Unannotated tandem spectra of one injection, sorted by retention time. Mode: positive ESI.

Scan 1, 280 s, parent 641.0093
602.0323 100
133.0845 57
177.1165 56
102.0669 29
641.0087 23
603.0291 18
492.7613 16
166.0832 16
375.2513 15
124.0736 15
538.0336 15
582.0228 15
170.0234 14
144.0794 13
159.1000 13
178.1300 13
146.0882 13
460.9799 11
461.1238 11
564.9465 11
565.0472 11
254.1404 11
397.1703 11
259.1073 10
614.0146 10
139.0586 10
385.7813 10
345.0265 10
210.1279 10
539.9909 10
186.0070 10
315.1202 10
601.9504 10
456.0864 9
476.9589 9

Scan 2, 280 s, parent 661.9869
133.0810 100
622.0297 46
602.0217 41
177.1088 35
146.0878 21
603.0339 21
175.0936 16
221.1334 16
262.1248 15
287.1502 15
571.6500 15
471.2232 14
281.0799 14
628.6602 13
451.0885 13
499.0156 13
650.3935 12
114.0614 12
350.1647 12
145.0064 11
483.0226 11
443.2903 11
510.8290 11
657.4459 11
479.9687 10
437.2051 10
305.1312 10
159.1029 9
518.0075 9
441.2297 9
308.9887 8
493.2453 8
642.0659 8
582.0172 8
657.3766 8
453.9862 7

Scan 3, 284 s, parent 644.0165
602.0196 100
455.9861 40
603.0153 33
644.0115 33
639.9723 26
162.9161 22
273.0596 20
518.0002 17
617.9579 16
269.9360 16
145.0158 16
204.9576 15
331.9640 15
520.0033 15
637.9683 15
291.0439 15
221.1185 15
133.0867 14
106.9627 14
191.9398 14
374.9484 14
243.9292 14
561.9957 13
604.3472 13
351.9229 13
169.9556 13
619.9537 13
512.9391 13
582.0129 13
601.9312 13
642.3727 13
354.8522 12
571.2214 12
551.3013 12
188.9108 12
532.9601 12

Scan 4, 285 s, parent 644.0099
644.0131 100
602.0190 92
423.6891 25
304.1049 23
393.9819 21
641.0194 19
603.0340 18
306.1427 18
114.9002 18
455.9930 17
174.8805 16
315.0742 16
221.1377 16
604.0340 16
535.9503 16
514.9091 15
288.8352 15
520.0004 15
377.1611 15
511.9275 14
249.9293 14
418.7737 14
147.1167 13
245.1332 13
318.1791 13
209.9171 12
247.9238 12
331.9555 12
582.0175 12
308.9405 12
389.9009 12
486.9919 12
339.1452 12
608.9883 11
267.0217 11
337.1978 11

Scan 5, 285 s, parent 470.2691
110.0693 100
353.1569 77
270.2403 71
225.0933 71
325.1589 61
280.2267 56
266.1232 41
337.2421 41
271.1297 29
307.1442 29
370.1785 28
197.1054 28
255.0957 27
144.0632 24
254.2046 22
335.1411 21
272.1185 21
392.1616 21
375.1237 20
256.0876 20
111.0730 19
298.2292 18
426.2120 16
463.2063 16
410.1753 16
278.1188 16
409.2391 15
289.1544 14
179.0898 14
371.2194 14
356.1772 14
309.2464 14
197.1889 14
198.1035 13
232.1672 13
281.2253 13

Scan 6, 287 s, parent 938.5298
938.5283 100
110.0671 18
921.5153 17
426.2070 16
623.3901 12
650.3947 11
651.4000 11
584.3218 11
427.2149 10
289.1564 10
778.4355 10
779.4590 10
642.3032 9
779.4361 9
922.5034 9
111.0696 9
632.3658 8
513.2292 8
513.2641 7
906.5267 7
255.1291 7
667.4256 7
460.2101 7
265.9750 7
266.1190 7
325.1490 6
352.1862 6
192.8500 6
198.0831 6
670.6671 6
667.3765 6
898.4434 6
481.2396 6
641.2819 5
409.2073 5
314.1649 5

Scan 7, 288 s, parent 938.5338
938.5275 100
778.4448 24
632.3764 24
426.2201 19
225.0977 16
641.2888 14
650.3891 14
272.1406 13
197.1019 13
751.4594 12
272.1165 12
624.2722 12
584.2806 11
644.0045 11
227.0652 11
633.4036 11
481.1986 10
375.0233 10
760.4188 10
779.2339 10
453.0806 9
173.0946 9
337.2539 9
902.4966 9
650.3159 9
581.3054 9
207.0670 9
391.1667 9
634.3722 9
894.5386 9
780.4529 9
513.2582 8
921.4841 8
922.4920 8
110.0621 8
651.3799 8

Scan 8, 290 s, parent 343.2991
240.2336 100
240.1992 24
241.2383 19
240.1686 15
183.1692 11
170.8866 9
183.1514 9
219.8181 9
240.2769 8
240.1373 7
165.1606 7
294.9133 6
247.0634 6

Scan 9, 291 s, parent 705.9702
644.0115 100
356.9930 16
645.0096 16
297.0476 16
460.0119 15
254.9753 15
262.8769 15
619.9885 13
100.9449 13
405.7703 13
582.0237 13
355.1343 12
210.1186 12
573.3574 10
206.0329 10
241.1399 10
337.1581 10
434.8653 10
148.0275 9
556.9996 9
254.8902 9
575.0003 9
117.0813 9
481.8532 8
329.8098 8
417.1275 8
602.0206 8
475.9838 8
495.0531 8
526.8873 8
598.0182 8
622.0262 7
602.0995 6
383.7475 6
473.7238 6
274.0815 6

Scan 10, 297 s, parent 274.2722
274.2696 100
256.2599 18
230.2425 8
102.0883 7
121.8935 3
231.0735 3
241.2344 3
111.0787 3
255.0532 3
257.2659 3
229.0481 2

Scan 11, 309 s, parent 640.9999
602.0038 100
601.9504 35
303.0049 22
449.0428 19
264.9499 16
177.0945 15
581.9900 14
210.1257 14
208.0607 13
487.0006 13
603.0532 12
354.9536 12
573.0001 12
236.8837 12
290.9295 11
498.9602 11
560.9647 11
397.9783 11
483.1560 11
394.9990 10
311.2545 10
459.0647 10
641.0053 10
196.9719 10
539.9685 10
631.0093 9
382.9499 9
479.8930 9
143.9113 9
317.0579 9
433.9234 9
521.9933 9
518.0127 9
414.9818 9
436.9972 9
563.8817 8

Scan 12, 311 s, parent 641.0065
602.0214 100
539.9989 35
603.0410 29
300.9785 24
197.1232 20
520.9150 18
190.8667 18
206.9091 17
562.0615 16
622.0311 16
619.9163 16
408.8914 16
602.1473 16
617.8902 15
309.9303 15
343.0723 15
440.7729 14
433.1072 14
601.8993 14
394.8399 12
348.9661 12
208.9060 12
529.2811 12
553.0296 12
557.2047 11
582.0084 11
287.1202 10
623.0471 10
556.0419 9
531.0262 9
603.1047 9
579.0952 9
522.8976 8
450.7818 8
595.7604 7
602.5107 6

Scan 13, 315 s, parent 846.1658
644.0270 100
645.0248 15
336.9237 14
225.1486 14
348.1403 11
646.0470 10
736.7286 10
643.9536 9
392.7419 8
116.9102 8
623.5541 8
736.8660 8
565.1047 8
664.7094 8
691.0334 7
679.0351 7
842.5356 7
216.1383 6
528.8982 6
588.7687 6
380.9557 6
622.0027 6
226.1539 6
644.1333 6
277.1308 6
741.7924 6
664.2335 6
599.0687 5
624.5511 5
598.9849 4
556.9898 4
373.0228 4
716.8210 4

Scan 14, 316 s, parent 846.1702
644.0210 100
225.1479 22
645.0052 22
719.3143 12
95.0748 11
445.0455 9
483.1646 9
535.5462 8
643.9345 7
223.1659 7
415.0255 7
464.7999 7
750.9999 7
283.1078 6
481.0535 6
293.1404 6
288.9174 6
482.9294 6
226.8945 6
456.8552 6
674.9867 6
285.1620 5
611.2430 5
347.0381 5
529.9055 5
685.1097 5
739.0121 5
645.1128 5
469.0908 4

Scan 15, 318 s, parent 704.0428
644.0159 100
645.0261 14
666.1169 12
116.9325 12
602.0515 11
267.0027 10
434.9938 10
231.0563 10
581.0333 10
525.7245 9
329.8019 9
602.0108 8
603.0411 8
603.0899 8
560.9783 8
648.1473 8
478.7368 8
565.8469 8
485.0710 7
333.0330 7
414.9544 7
480.7540 7
440.8551 6
646.0002 6
187.1308 6
328.7699 6
425.9237 6
606.9886 6
248.8502 6
581.0001 6
609.9578 6
619.0146 5
433.0694 5
509.1446 4
646.3436 4
644.3937 4

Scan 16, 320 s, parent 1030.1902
409.1750 100
410.1646 24
551.0704 12
644.0026 10
339.0208 9
723.9016 9
784.9015 8
192.2084 8
283.0781 8
991.9517 8
437.0146 8
564.8902 8
953.6108 8
262.9040 8
630.6875 8
516.7728 7
364.7011 7
678.9673 7
1026.9812 7
411.1822 6
992.9830 6
280.8133 6
928.8358 6
409.0598 6
961.0667 6
817.1023 6
916.2074 6
783.0035 6
645.0491 5
454.0684 5
422.8336 5
1027.9222 5
599.8192 5
922.9880 5
946.0070 4
987.9861 4

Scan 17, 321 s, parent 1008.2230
622.0358 100
396.9873 12
623.0270 12
629.9690 11
398.8781 9
539.9871 9
260.8791 9
647.0386 8
621.9132 8
377.1379 8
353.1017 8
472.9465 8
385.3028 8
555.7972 7
225.1314 7
549.1541 7
209.1162 7
773.8973 7
777.0211 6
388.2215 6
624.0132 6
834.8306 6
420.0507 6
884.7173 6
381.1912 6
540.9962 5
390.7408 5
754.8006 5
941.6330 5
660.8821 5
734.9717 5
481.7856 5
531.9023 5
716.3995 5
951.0231 5
623.1967 4

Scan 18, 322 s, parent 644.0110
644.0082 100
602.0278 86
525.2856 22
603.0283 21
639.9673 20
373.0522 18
365.0293 18
225.1642 18
601.9601 16
640.0679 15
456.9839 14
485.2661 14
492.9857 14
287.9503 14
544.0300 13
373.9616 13
562.4340 13
640.9841 12
520.0031 12
285.0025 12
438.1828 11
453.9767 11
221.0963 11
548.0769 11
416.1806 9
523.0007 9
517.9923 8
494.9842 7
562.0126 7
603.2012 6
602.3095 6
602.8495 5

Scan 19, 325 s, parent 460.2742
119.0835 100
135.0764 54
445.2346 28
147.0596 27
107.0818 25
173.0767 23
111.0407 21
133.0621 15
156.9765 13
155.0625 12
427.2320 12
136.0815 12
141.0874 11
273.1693 11
156.0452 10
281.1300 10
295.1126 10
164.0343 9
217.1019 9
211.1342 9
345.1393 8
352.7594 8
329.0453 8
403.0860 8
120.0842 8
196.8623 7
341.0599 6
255.1748 6
269.8689 5
415.1856 5

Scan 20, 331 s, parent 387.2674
154.9426 100
171.0610 46
136.9485 46
153.0208 36
285.1991 36
233.0078 34
242.9155 33
341.1237 33
168.0082 31
136.9195 30
296.9894 26
369.1444 23
190.9468 22
331.1907 22
360.7897 15

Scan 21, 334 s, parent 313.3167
268.2621 100
269.2634 27
212.2159 13
123.1158 13
295.1178 11
271.0411 10
250.8679 9
149.0604 9
259.0347 8
200.1948 8
269.1752 8
251.0431 7
285.1905 5
159.1066 4

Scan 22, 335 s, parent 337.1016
224.1299 100
332.2228 92
256.2607 73
285.1080 73
186.9873 70
97.0639 62
154.8842 50
231.1337 50
277.0267 47
318.0716 44
313.2181 44
144.1336 36

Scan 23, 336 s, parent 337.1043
105.0256 100
178.9990 76
160.9868 55
164.9725 42
103.0743 34
238.0363 32
225.1667 29
252.0185 28
295.1973 28
151.0665 27
147.1183 25
149.0480 25
313.2108 18

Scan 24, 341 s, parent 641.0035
602.0398 100
399.0331 31
603.0459 31
602.1210 25
518.0070 22
602.9838 22
151.1411 21
341.3446 20
413.8855 20
530.9121 20
542.0181 19
520.8474 19
311.9232 19
305.8440 18
340.8412 18
332.0336 18
594.0078 18
599.3383 18
330.7735 17
414.2842 17
604.0280 16
269.0372 16
371.9552 16
389.0652 16
537.0161 16
583.2032 15
266.9922 15
392.8206 14
409.1863 14
603.1190 14
477.9803 14
601.9283 14
339.0793 14
363.1221 13
449.0029 12

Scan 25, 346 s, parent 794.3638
794.3706 100
709.9214 20
224.8971 20
711.2524 19
734.3640 18
348.1269 16
413.2695 15
428.9789 14
734.1552 14
447.8838 13
489.2628 13
194.1571 13
476.8270 13
602.1921 13
455.9974 12
709.7721 12
406.0232 12
732.2909 11
478.0956 11
711.9470 11
374.2431 10
599.8318 10
675.3575 10
731.9825 10
674.3256 10
731.0255 10
648.2733 9
716.9726 9
745.2367 9
645.0155 8
711.9051 8
466.7890 8
602.3327 8
692.9362 8
691.9064 8
569.9810 8

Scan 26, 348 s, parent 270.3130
158.1918 100
147.1173 27
159.1918 20
185.0699 18
240.0674 18
184.8607 10

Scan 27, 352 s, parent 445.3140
232.9108 100
98.9710 98
353.1438 89
204.9699 83
356.1523 83
437.1646 81
287.1035 79
314.9714 78
152.0853 76
190.9628 71
277.0060 65
207.0986 62
365.1449 56
131.9264 55
187.1080 51
301.2121 47
363.1909 31
342.3051 29

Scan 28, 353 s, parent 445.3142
445.3114 100
369.2515 16
216.9022 13
383.1610 10
155.9150 10
253.1724 9
231.0855 9
136.9162 9
384.1318 9
319.1308 8
424.9556 6
388.2628 6
419.1772 4

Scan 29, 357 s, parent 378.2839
135.0760 100
317.0675 10
296.1962 10
298.9713 9
297.0675 9
190.1234 8
331.2182 8
316.9335 8
321.1888 8
332.1929 8
230.9671 7
297.2383 7
279.9896 7
306.1243 7
369.2524 6
98.0151 6
248.8954 6
301.1959 4

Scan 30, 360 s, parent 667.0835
622.0352 100
621.9608 23
540.0075 14
623.0433 12
558.0143 9
622.9219 6
622.9557 6
621.8825 6
539.9693 5

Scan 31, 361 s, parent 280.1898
224.1254 100
195.0833 23
225.1275 20
137.1148 6
194.0565 5
109.1009 5
269.0689 5
110.0989 4
137.0948 4

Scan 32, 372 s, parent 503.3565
105.0384 100
195.9511 95
237.1330 88
404.8400 72
214.9532 68
284.8471 62
422.1959 60
172.0530 58
152.8645 55
197.1194 55
370.9613 53
256.8483 49
311.2043 49
412.9620 47
325.2482 44
117.9540 39
363.1112 38
207.1224 25

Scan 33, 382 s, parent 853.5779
853.5717 100
539.2897 12
693.9792 10
675.0050 10
233.0577 10
460.2618 9
809.1937 9
194.8551 9
379.9510 9
337.0930 8
228.1731 8
849.3262 8
436.3441 8
673.0744 8
723.0326 8
828.8491 7
231.2105 7
328.7943 7
227.2008 7
235.1268 7
225.1572 7
644.0139 7
671.9918 6
733.0852 5
776.9631 5
614.3018 4
517.1526 4
485.3298 4

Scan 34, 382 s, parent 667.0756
622.0259 100
621.9624 56
621.8685 18
539.9959 12
623.0233 12
622.9464 6
623.9515 5
227.0098 5
397.0737 5
621.7457 4
475.9878 4

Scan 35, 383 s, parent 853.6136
299.2534 100
629.4937 84
314.8620 83
795.3134 81
268.9431 77
321.8924 66
140.0606 65
374.2088 63
381.0949 61
220.8834 60
728.9666 55
327.0177 54
731.0280 50
746.9989 48
337.1080 47
173.1066 46
806.7671 45
120.0799 45
520.3444 42
432.9476 41
750.9677 41
254.9376 39
528.1356 39
825.5045 39
835.9893 38
552.7791 37
736.4483 37
533.2427 36
623.9641 34
432.7875 34
523.4540 34
577.5937 33
362.1340 30
705.9801 28
708.9632 28
748.9539 28

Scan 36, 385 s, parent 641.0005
602.0190 100
603.0320 30
506.2258 26
145.0905 25
249.8661 20
255.2393 18
540.0208 17
601.7159 17
542.0140 16
539.9836 16
590.1272 15
119.0629 15
319.9512 14
601.9526 13
285.1675 12
424.1293 12
514.2011 12
419.2333 12
559.1428 11
496.9984 11
637.9471 11
269.8765 10
102.0645 10
304.8176 10
370.9297 10
186.0696 9
526.5755 9
595.0223 9
405.2107 8
518.9998 7
639.3592 7
351.2509 6

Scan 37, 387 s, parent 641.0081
312.1731 100
117.0942 86
453.1992 82
328.9124 75
537.9979 75
560.9741 68
305.2390 67
602.0120 67
601.9653 66
603.3145 66
498.3736 65
166.0925 62
483.9287 60
540.0124 60
555.2816 59
379.0611 56
467.1035 56
457.1214 55
541.2161 54
458.7707 53
216.8607 52
353.1471 45
548.9495 45
451.2050 44
474.0099 44
320.1847 44
537.0213 44
561.3815 44
602.0968 42
348.0573 40
639.3000 37
600.3191 34
602.2394 24

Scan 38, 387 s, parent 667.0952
622.0255 100
623.0349 15
540.0002 10
440.2603 5

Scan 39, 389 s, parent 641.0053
602.0176 100
379.0931 83
597.1940 65
510.5028 64
383.1793 62
574.9540 60
435.1310 56
593.2826 53
540.0059 51
541.0201 50
639.3193 50
491.0724 49
595.1681 47
567.3445 46
603.5572 46
455.9932 45
579.1334 45
341.2153 44
542.0051 44
550.2119 44
163.1453 43
177.1046 43
378.7599 42
443.0360 42
331.1683 40
387.1961 38
401.2021 37
300.1891 35
125.9570 33
247.1313 31
348.9468 31
516.0383 28
272.7795 27
360.9785 27
404.8951 26
521.9819 24

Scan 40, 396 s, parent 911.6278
911.6328 100
451.0735 12
371.2077 12
723.9725 11
115.0294 10
133.0816 9
791.0253 8
166.9026 8
579.3198 7
584.2906 7
331.0973 7
299.0658 7
769.4089 7
699.9576 7
790.9419 6
289.1703 6
340.0107 6
677.9911 6
866.1407 6
779.2102 5
876.9106 5
372.9479 5
853.9581 5
487.3631 4
813.0496 4
734.3942 4
551.2527 4
489.3100 4
236.1136 4
739.4184 4
566.6789 4
235.1721 3
486.0959 3
735.8412 3
906.1749 3

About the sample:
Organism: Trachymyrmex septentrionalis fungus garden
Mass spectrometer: maXis
Study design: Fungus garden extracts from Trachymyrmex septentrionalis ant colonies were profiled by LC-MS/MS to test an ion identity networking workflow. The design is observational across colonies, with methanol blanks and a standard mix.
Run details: extract: dichloromethane-methanol 2:1; material: fungus garden; latitude and longitude as deposited: 34.92 N, 79.35 W; method: reverse phase C18, ESI positive, maXis Q-TOF
Dataset: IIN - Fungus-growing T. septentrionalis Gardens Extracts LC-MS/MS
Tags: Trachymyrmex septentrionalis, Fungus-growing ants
